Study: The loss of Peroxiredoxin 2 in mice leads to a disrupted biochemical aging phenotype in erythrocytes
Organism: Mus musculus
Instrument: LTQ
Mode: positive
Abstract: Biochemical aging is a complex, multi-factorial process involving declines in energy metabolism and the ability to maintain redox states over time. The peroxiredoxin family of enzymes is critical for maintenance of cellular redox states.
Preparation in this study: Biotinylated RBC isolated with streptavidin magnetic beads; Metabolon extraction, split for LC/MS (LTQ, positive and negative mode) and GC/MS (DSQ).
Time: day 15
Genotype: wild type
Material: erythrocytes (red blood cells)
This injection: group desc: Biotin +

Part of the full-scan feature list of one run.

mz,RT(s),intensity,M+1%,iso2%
617.1,213,1.1e4,-,-
585.6,213,1.0e4,-,-
432.4,213,9.3e3,-,-
402.3,213,9.3e3,-,-
239.4,213,7.1e4,-,-
594.0,213,6.8e4,-,-
316.0,213,4.8e4,-,-
427.2,213,4.1e4,-,-
416.1,213,3.9e4,-,-
759.3,213,2.3e4,-,-
422.4,213,2.1e4,-,-
592.4,213,1.9e4,-,-
605.8,213,1.9e4,-,-
443.7,213,1.8e4,-,-
608.1,213,1.7e4,58,-
413.2,213,1.6e4,-,-
358.4,213,1.5e4,-,-
311.1,213,1.4e4,-,-
346.1,213,1.0e4,-,-
596.9,214,7.1e4,-,-
423.2,214,6.1e4,-,-
415.2,214,4.6e4,-,-
137.2,214,4.5e4,-,-
602.9,214,3.6e4,-,-
428.2,214,2.8e4,-,-
593.1,214,2.8e4,-,-
226.1,214,2.7e4,-,-
599.7,214,2.3e4,40,19
450.7,214,1.8e4,-,-
399.1,214,1.8e4,-,-
310.0,214,1.8e4,-,-
607.0,214,1.7e4,-,-
267.0,214,1.5e4,-,-
372.0,214,1.3e4,-,-
590.9,214,1.2e4,-,-
464.0,214,7.7e4,24,15
610.7,214,4.9e4,-,-
448.8,214,4.8e4,-,-
430.4,214,2.3e4,-,-
598.9,214,1.7e4,-,-
320.2,214,1.7e4,-,-
386.3,214,1.3e4,-,-
564.0,214,1.2e4,-,-
398.1,214,1.2e4,-,-
277.1,214,1.2e4,-,-
327.6,214,1.1e4,-,-
339.4,214,1.1e4,-,-
456.3,214,1.1e4,-,-
338.1,214,9.6e3,-,-
777.5,214,9.3e3,-,-
583.9,214,9.3e3,-,-
134.2,215,6.9e4,-,-
381.8,215,3.6e4,-,-
578.1,215,2.7e4,-,-
414.3,215,2.7e4,-,-
419.2,215,2.2e4,-,-
291.0,215,1.4e4,-,-
407.3,215,1.1e4,-,-
622.4,215,9.4e3,-,-
311.7,215,3.4e4,-,-
296.7,215,3.0e4,-,-
312.9,215,3.0e4,-,-
289.1,215,2.9e4,-,-
309.0,215,1.6e4,-,-
140.2,215,1.5e4,-,-
336.3,215,1.1e4,-,-
212.1,215,5.8e4,-,-
394.4,215,5.2e4,-,-
357.1,215,4.1e4,-,-
357.9,215,2.4e4,-,-
696.4,215,1.4e4,-,-
345.9,215,1.4e4,-,-
328.8,215,1.2e4,-,-
441.4,215,1.2e4,-,-
340.2,215,1.1e4,-,-
301.9,215,1.1e4,-,-
465.4,215,1.0e4,-,-
364.3,216,3.4e4,23,-
309.2,216,1.4e4,-,-
141.2,216,2.0e4,-,-
300.1,217,1.7e4,-,-
385.2,217,1.2e4,-,-
343.2,217,3.8e4,-,-
344.1,217,2.0e4,-,-
413.4,217,1.1e4,-,-
342.1,217,1.1e4,-,-
329.9,218,3.1e4,-,-
118.2,218,2.1e4,-,-
146.2,218,1.7e4,-,-
323.2,219,1.3e4,-,-
189.2,219,3.8e4,-,-
378.1,219,3.4e4,-,-
377.2,219,1.8e4,-,-
259.5,219,1.7e4,-,-
312.1,219,1.4e4,-,-
463.9,219,5.8e4,28,-
379.2,219,4.8e4,26,-
329.3,219,2.4e4,-,-
371.6,219,1.0e4,-,-
370.5,219,9.3e3,-,-
